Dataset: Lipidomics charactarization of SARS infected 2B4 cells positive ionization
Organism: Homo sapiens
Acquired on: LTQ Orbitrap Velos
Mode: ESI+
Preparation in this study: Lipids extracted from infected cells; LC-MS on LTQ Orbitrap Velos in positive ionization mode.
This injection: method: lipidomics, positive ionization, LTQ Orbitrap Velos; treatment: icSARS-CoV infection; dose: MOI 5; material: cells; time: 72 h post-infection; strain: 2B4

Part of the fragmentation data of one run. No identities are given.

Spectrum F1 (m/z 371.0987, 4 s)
# mass/charge,Int. %
91.0570,14
149.0441,5
167.0548,1
200.8606,1
266.9976,6
267.9837,2
268.9773,9
281.0496,3
285.0083,100
299.0609,5
328.0828,1
339.0367,2
355.0681,40

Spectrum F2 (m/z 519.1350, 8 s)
# mass/charge,Int. %
281.0954,81
433.8371,27
459.3433,29
463.3619,17
474.5268,20
475.4189,23
477.9027,26
491.0666,20
493.3309,24
501.4871,100
502.2520,43
503.1641,95
507.1866,32
510.0977,18

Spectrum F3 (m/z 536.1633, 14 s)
# mass/charge,Int. %
149.0442,43
167.0547,14
221.0834,9
223.0626,8
225.0416,3
239.0938,5
281.0500,61
299.0605,100
326.9639,4
341.0160,8
344.9750,24
359.0269,14
415.0344,35
520.9147,2

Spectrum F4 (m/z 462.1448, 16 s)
# mass/charge,Int. %
267.3239,4
355.3362,5
387.1933,2
399.1805,4
403.1382,4
404.2344,3
417.3588,5
418.2560,5
427.3026,5
443.5345,8
444.2661,18
445.1253,100
452.5458,4
453.4312,5

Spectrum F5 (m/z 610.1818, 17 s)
# mass/charge,Int. %
91.0571,3
149.0441,12
167.0548,4
184.0722,3
221.0831,25
239.0936,14
281.0500,13
285.0082,35
299.0601,20
344.9735,5
355.0681,100
400.9830,9
415.0337,9
418.9922,8

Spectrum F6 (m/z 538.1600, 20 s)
# mass/charge,Int. %
149.0442,77
151.0410,21
167.0548,22
184.0726,34
281.0500,53
282.0498,23
283.0475,65
299.0602,96
300.0607,42
301.0575,100
346.9721,33
361.0241,20
417.0325,56
522.9150,19

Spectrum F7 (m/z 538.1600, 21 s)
# mass/charge,Int. %
184.0650,3
281.0057,9
282.0473,5
282.9657,11
502.0811,2
503.3383,2
504.2723,2
505.0991,33
519.3961,4
520.1862,15
521.1271,100
522.1495,3
528.5720,2
529.4547,3

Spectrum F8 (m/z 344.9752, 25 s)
# mass/charge,Int. %
199.0920,6
213.0704,7
217.0960,4
233.0583,4
245.1174,4
283.1588,4
299.1320,7
301.0823,6
309.1254,6
317.2016,5
326.1857,22
327.1423,100
328.0944,13
328.9384,5

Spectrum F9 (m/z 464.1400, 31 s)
# mass/charge,Int. %
103.0243,29
114.0911,54
124.9490,27
193.1239,31
213.9936,29
216.2764,27
293.0981,29
404.2426,37
404.9384,99
413.3989,31
419.1644,28
446.2191,62
446.2556,100
446.2993,77

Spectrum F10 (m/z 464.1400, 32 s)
# mass/charge,Int. %
402.1747,7
404.2574,8
418.2737,7
420.1839,11
428.3165,15
429.2399,28
436.1453,7
445.3663,18
446.2455,100
447.1570,40
452.9595,20
455.0283,28
455.8076,16
458.2585,9

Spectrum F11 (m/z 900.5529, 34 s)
# mass/charge,Int. %
840.4073,10
847.8647,9
856.5313,17
864.6408,12
865.5754,12
869.9838,20
878.4183,11
880.2524,15
882.5097,100
883.5291,39
885.2933,17
890.9255,13
891.8800,23
894.1093,14

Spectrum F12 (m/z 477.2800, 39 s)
# mass/charge,Int. %
341.2919,9
415.0743,7
417.2095,13
421.2299,9
431.4146,6
433.3541,12
441.1973,16
442.2609,8
450.9778,6
459.2569,100
460.2185,76
461.1586,8
468.5486,28
469.3408,9

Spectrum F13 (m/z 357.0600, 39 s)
# mass/charge,Int. %
91.0569,16
93.0533,3
95.0853,4
108.0439,36
109.1005,4
263.0433,8
266.9959,3
268.9930,4
270.9764,6
285.0085,29
286.0090,27
287.0054,100
338.2153,5
341.0298,3

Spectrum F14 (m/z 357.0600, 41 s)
# mass/charge,Int. %
227.1537,6
267.1582,12
268.9611,20
283.2549,6
297.2393,11
311.0852,6
313.1056,7
321.1930,9
328.9318,6
338.1866,8
339.1724,100
340.1815,24
341.1159,8
347.9376,6

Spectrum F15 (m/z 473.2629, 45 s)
# mass/charge,Int. %
409.1087,8
413.1720,18
416.3096,10
417.3493,16
427.2751,11
429.2451,23
431.1018,17
437.2564,18
450.9793,14
455.2482,100
456.1948,36
463.9675,21
464.7117,15
473.2561,27

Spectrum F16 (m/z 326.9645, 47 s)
# mass/charge,Int. %
95.0854,6
96.9952,2
98.9840,87
120.0470,3
153.0691,8
171.0794,3
174.9918,8
229.1016,3
233.0353,16
251.0460,6
285.0091,5
308.0603,5
309.0662,2
326.9615,100

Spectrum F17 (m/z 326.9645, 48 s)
# mass/charge,Int. %
133.0019,6
174.9888,11
239.1168,2
250.9586,100
251.9178,3
253.1797,5
267.2342,4
281.0751,4
283.1338,3
291.2110,3
297.0357,3
308.2678,7
309.1683,25
310.1774,3

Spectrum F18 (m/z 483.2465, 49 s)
# mass/charge,Int. %
171.0219,6
199.1357,4
227.0633,15
397.1752,5
415.1819,100
423.1669,7
439.1717,9
440.2816,4
447.0284,12
461.7083,4
465.1799,65
466.1681,30
474.1552,13
474.9909,12

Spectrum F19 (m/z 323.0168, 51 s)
# mass/charge,Int. %
205.1420,5
209.0526,8
211.0115,8
263.1750,11
267.1418,7
277.1138,13
279.1832,8
287.2156,15
288.0815,11
295.3061,8
304.2583,15
305.1337,100
306.0109,20
314.1844,6

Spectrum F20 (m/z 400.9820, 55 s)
# mass/charge,Int. %
201.0240,32
299.1591,35
300.1298,46
301.0914,28
311.2050,12
329.0482,39
341.0922,14
365.3129,16
382.4178,35
383.2210,100
384.1411,28
385.9687,17
391.4066,12
392.4633,14

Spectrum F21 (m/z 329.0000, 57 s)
# mass/charge,Int. %
97.1314,4
171.1103,4
174.8974,12
176.9648,5
185.1343,5
215.1877,5
229.1715,8
247.1679,4
250.9713,42
252.9435,100
255.1404,5
310.1549,7
311.1905,82
312.2008,8

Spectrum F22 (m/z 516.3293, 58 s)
# mass/charge,Int. %
355.1789,12
373.2818,12
415.2273,12
453.2087,14
459.1866,11
460.2502,24
470.2809,14
472.3747,21
473.3762,10
481.0606,32
498.3405,93
499.2558,100
500.1179,19
507.5914,22

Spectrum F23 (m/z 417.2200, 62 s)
# mass/charge,Int. %
117.1300,2
119.0850,100
120.0883,66
121.0918,16
135.1151,2
142.8919,2
164.8347,2
249.7239,2
255.1594,2
277.7399,2
346.9734,5
399.0512,2
400.9839,2
417.2193,9

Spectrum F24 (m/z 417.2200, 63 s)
# mass/charge,Int. %
119.0228,58
120.0115,53
121.0691,13
278.1030,8
295.0889,6
296.1593,17
297.1242,22
329.1652,8
373.1022,19
381.3291,13
399.1489,100
400.1602,41
401.0999,21
408.0149,14

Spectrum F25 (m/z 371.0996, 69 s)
# mass/charge,Int. %
91.0572,17
111.0435,5
129.0542,5
133.0861,4
149.0444,6
167.0555,3
266.9979,4
268.2619,11
268.9773,9
281.0497,4
285.0085,100
299.0619,5
328.0816,2
355.0684,42

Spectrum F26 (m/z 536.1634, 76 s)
# mass/charge,Int. %
149.0443,40
167.0547,15
221.0831,10
223.0626,8
225.0423,3
239.0939,6
281.0500,66
299.0605,100
326.9645,3
341.0164,7
344.9749,24
359.0270,13
415.0344,36
520.9164,8

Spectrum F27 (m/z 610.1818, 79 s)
# mass/charge,Int. %
91.0572,4
149.0443,14
167.0548,6
221.0835,27
239.0938,15
268.9770,3
281.0498,12
285.0084,36
299.0605,21
344.9763,5
355.0686,100
400.9832,9
415.0349,9
418.9932,7

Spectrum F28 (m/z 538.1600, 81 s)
# mass/charge,Int. %
149.0441,75
151.0406,24
281.0497,57
282.0499,27
283.0468,63
299.0603,92
300.0612,40
301.0576,100
346.9728,34
361.0257,20
417.0324,65
460.9495,20
521.9155,23
522.9133,21

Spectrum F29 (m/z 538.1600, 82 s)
# mass/charge,Int. %
280.9873,9
282.0133,5
282.9880,11
339.3282,1
433.1754,1
504.2935,2
505.1004,37
519.5455,6
520.4031,20
521.1276,100
521.9704,2
523.1401,2
529.1437,2
529.8356,2

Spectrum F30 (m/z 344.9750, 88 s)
# mass/charge,Int. %
233.0744,9
257.3210,2
283.2507,3
289.2867,3
301.2523,3
303.1213,3
310.2527,3
313.1953,4
315.0976,4
326.2642,16
327.1425,100
328.0724,10
328.9847,16
335.4036,3

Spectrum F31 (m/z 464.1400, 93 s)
# mass/charge,Int. %
111.0144,15
123.0543,27
159.1024,17
202.2509,19
226.2572,15
314.2545,18
345.2792,16
380.3854,15
404.9385,100
446.0001,37
457.3308,16
459.8865,15

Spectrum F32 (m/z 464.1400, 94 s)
# mass/charge,Int. %
378.0448,5
384.1147,4
403.7353,10
404.7354,6
420.2812,6
421.1241,8
428.3166,4
429.1234,13
433.9041,4
446.1785,100
447.1122,99
455.0560,24
455.8672,11
458.8624,7

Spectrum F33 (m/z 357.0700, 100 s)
# mass/charge,Int. %
114.9701,16
227.1981,13
245.0662,23
265.2737,10
267.2627,28
269.0140,42
287.0642,11
296.9701,17
313.1606,12
321.2552,12
327.0727,12
329.2753,11
339.2661,100
340.0972,32

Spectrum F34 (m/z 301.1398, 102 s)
# mass/charge,Int. %
121.0978,2
126.1200,2
127.0857,2
164.9185,4
177.8365,2
224.9598,3
240.2305,13
266.8559,2
281.3318,3
301.1407,100

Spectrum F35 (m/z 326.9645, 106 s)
# mass/charge,Int. %
95.0853,2
98.9839,63
120.0471,2
133.0853,2
153.0691,3
174.9915,17
228.0933,1
233.0353,6
251.0452,1
268.9792,2
285.0081,3
308.0621,3
309.0656,2
326.9615,100

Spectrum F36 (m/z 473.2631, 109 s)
# mass/charge,Int. %
255.1783,9
397.2942,11
413.1244,45
415.3386,13
416.2741,16
417.3154,28
429.3498,23
431.0918,23
446.0253,8
455.2038,100
456.2655,28
464.5261,34
465.2295,7
473.2665,23

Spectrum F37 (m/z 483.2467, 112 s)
# mass/charge,Int. %
125.0130,4
199.1411,4
227.1031,8
341.3727,4
393.3006,5
415.1934,100
415.9293,4
423.2805,5
439.2744,5
447.1933,8
448.0852,5
465.1264,99
466.0929,25
474.1416,13

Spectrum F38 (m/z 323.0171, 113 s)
# mass/charge,Int. %
208.9800,6
210.9875,14
223.2233,6
225.0145,8
251.1420,7
261.0011,7
267.0503,11
277.2178,7
279.1321,8
287.0348,21
295.2489,7
304.2216,20
305.1317,100
306.0612,26

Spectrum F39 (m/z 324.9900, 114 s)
# mass/charge,Int. %
95.0851,38
165.0879,75
211.1290,33
252.0340,38
269.1287,100
296.0258,70
297.0069,38
313.0051,33

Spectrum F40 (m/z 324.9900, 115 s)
# mass/charge,Int. %
211.1757,6
251.2485,6
264.8840,7
267.0376,6
269.1357,20
279.2540,14
281.1239,10
282.1062,7
289.2237,20
290.2513,9
297.1589,9
306.3286,16
307.1273,100
308.0966,33

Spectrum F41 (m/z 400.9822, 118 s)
# mass/charge,Int. %
201.1363,37
227.1799,12
299.1329,14
300.1584,49
301.1776,21
329.2526,32
341.2256,11
355.2487,11
371.0955,9
382.2733,18
383.2198,100
384.1155,27
386.0568,39
392.8330,12

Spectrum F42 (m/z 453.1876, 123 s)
# mass/charge,Int. %
102.1272,3
172.8528,1
210.1487,1
210.1848,3
244.8509,1
267.3203,1
319.1139,2
331.1642,1
369.1197,2
435.3300,7
453.1859,100

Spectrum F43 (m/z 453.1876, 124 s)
# mass/charge,Int. %
210.1741,6
352.2687,8
367.2991,6
391.2832,6
392.3253,6
397.1971,6
409.1738,14
411.1346,8
417.2121,9
424.3990,5
435.1582,100
436.1600,28
443.4427,6
445.0243,6

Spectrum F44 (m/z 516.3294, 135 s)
# mass/charge,Int. %
373.2128,19
415.2072,13
454.3492,13
460.3243,28
463.2473,16
472.1706,15
473.5159,17
480.1728,16
481.0399,27
498.3124,79
499.2475,100
500.1423,20
507.1550,17
508.0915,35

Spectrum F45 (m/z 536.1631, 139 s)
# mass/charge,Int. %
149.0442,44
167.0547,13
221.0835,10
223.0627,9
225.0419,3
239.0939,5
281.0499,64
299.0604,100
326.9639,3
341.0163,7
344.9745,24
359.0269,14
415.0343,35
520.9149,8

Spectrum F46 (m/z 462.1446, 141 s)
# mass/charge,Int. %
341.3336,2
373.2131,2
387.9840,2
413.0007,2
417.2542,3
418.2047,2
426.3750,3
427.1988,3
429.0474,2
431.1237,3
444.3345,28
445.1246,100
453.0750,4
453.8171,4

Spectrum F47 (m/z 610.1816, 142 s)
# mass/charge,Int. %
91.0571,4
149.0443,14
167.0541,3
184.0732,3
221.0834,26
239.0937,13
281.0499,11
285.0085,38
299.0606,18
344.9756,6
355.0685,100
400.9832,9
415.0339,9
418.9928,7

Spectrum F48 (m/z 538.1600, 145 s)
# mass/charge,Int. %
149.0441,79
167.0546,24
281.0498,64
282.0503,25
283.0472,63
299.0603,100
300.0607,44
301.0572,98
346.9717,36
361.0240,23
417.0321,59
460.9485,25
521.9150,38
522.9157,29

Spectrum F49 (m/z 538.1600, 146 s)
# mass/charge,Int. %
280.9485,9
282.0915,4
282.9861,10
339.3799,2
353.1946,1
433.3056,2
505.0409,35
505.9179,1
519.4563,5
520.1648,18
521.0988,100
521.9177,3
522.9137,2
528.9041,1

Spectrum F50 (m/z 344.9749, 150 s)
# mass/charge,Int. %
226.2373,2
233.0438,10
271.1233,1
288.2640,3
289.1452,3
299.1662,3
301.0790,2
309.3279,2
313.3452,3
314.9062,4
317.2900,1
326.1636,10
327.0973,100
328.8159,18

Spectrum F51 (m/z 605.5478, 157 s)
# mass/charge,Int. %
247.2519,12
265.2415,44
267.3182,20
341.3407,11
561.2474,12
562.2026,9
583.8002,12
587.2539,48
588.1857,70
589.3319,13
595.9216,10
596.9391,11
599.9951,10
605.5394,100

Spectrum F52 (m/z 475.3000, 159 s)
# mass/charge,Int. %
363.1653,10
415.2473,6
416.1939,28
419.2167,100
429.2581,1
431.2388,3
432.1362,5
433.1872,2
439.1289,1
457.2312,15
458.2068,6
459.1037,2
466.3454,3
467.3521,2

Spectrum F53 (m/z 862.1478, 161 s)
# mass/charge,Int. %
732.0367,3
761.5269,3
774.5795,2
775.6958,4
802.3174,3
809.2480,9
818.2907,4
820.3497,3
824.0577,2
827.2461,32
841.2700,3
843.5585,8
844.5764,16
845.2580,100

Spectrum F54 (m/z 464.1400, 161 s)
# mass/charge,Int. %
123.0545,65
124.0571,12
124.0633,15
158.1269,12
159.0272,10
259.1955,14
269.2527,9
324.0183,14
386.9324,14
389.4049,11
404.9380,100

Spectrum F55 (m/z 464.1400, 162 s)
# mass/charge,Int. %
123.0620,5
124.1079,3
339.3640,5
390.4571,4
404.2013,8
408.2309,4
418.7121,4
420.1133,18
429.2634,8
446.1997,100
447.1241,92
452.7741,5
455.0624,13
455.9536,7

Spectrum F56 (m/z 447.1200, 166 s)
# mass/charge,Int. %
141.0576,2
288.9393,3
343.0665,4
403.2503,5
405.1262,2
415.2471,3
416.1588,6
428.1443,9
429.0739,64
430.1456,18
431.0734,100
431.7805,3
437.8656,3
439.1173,2

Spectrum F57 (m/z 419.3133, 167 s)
# mass/charge,Int. %
127.0859,22
149.0252,6
265.1962,12
275.1286,34
293.2235,11
296.9409,14
363.1696,100
375.2105,5
376.1230,6
383.1073,8
401.1313,77
402.1255,87
402.9383,7
410.4380,8

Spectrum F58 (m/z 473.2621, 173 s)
# mass/charge,Int. %
401.3464,7
413.0774,12
416.2518,10
417.3989,27
429.0900,25
430.0703,12
431.2026,33
438.1613,8
445.1853,12
451.6567,7
455.1218,100
456.2041,36
463.8746,17
464.7774,11

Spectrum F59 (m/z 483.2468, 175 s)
# mass/charge,Int. %
199.1015,4
227.1310,12
295.2001,4
415.1990,57
422.4375,4
423.2930,5
439.2278,8
447.1845,8
462.1358,5
465.1171,100
466.1609,34
472.6835,4
474.0865,9
474.8440,9

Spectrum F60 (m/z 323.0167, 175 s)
# mass/charge,Int. %
98.9840,2
175.0010,1
251.0328,3
269.9743,1
295.0223,4
304.0227,13
305.0258,6
323.0169,100
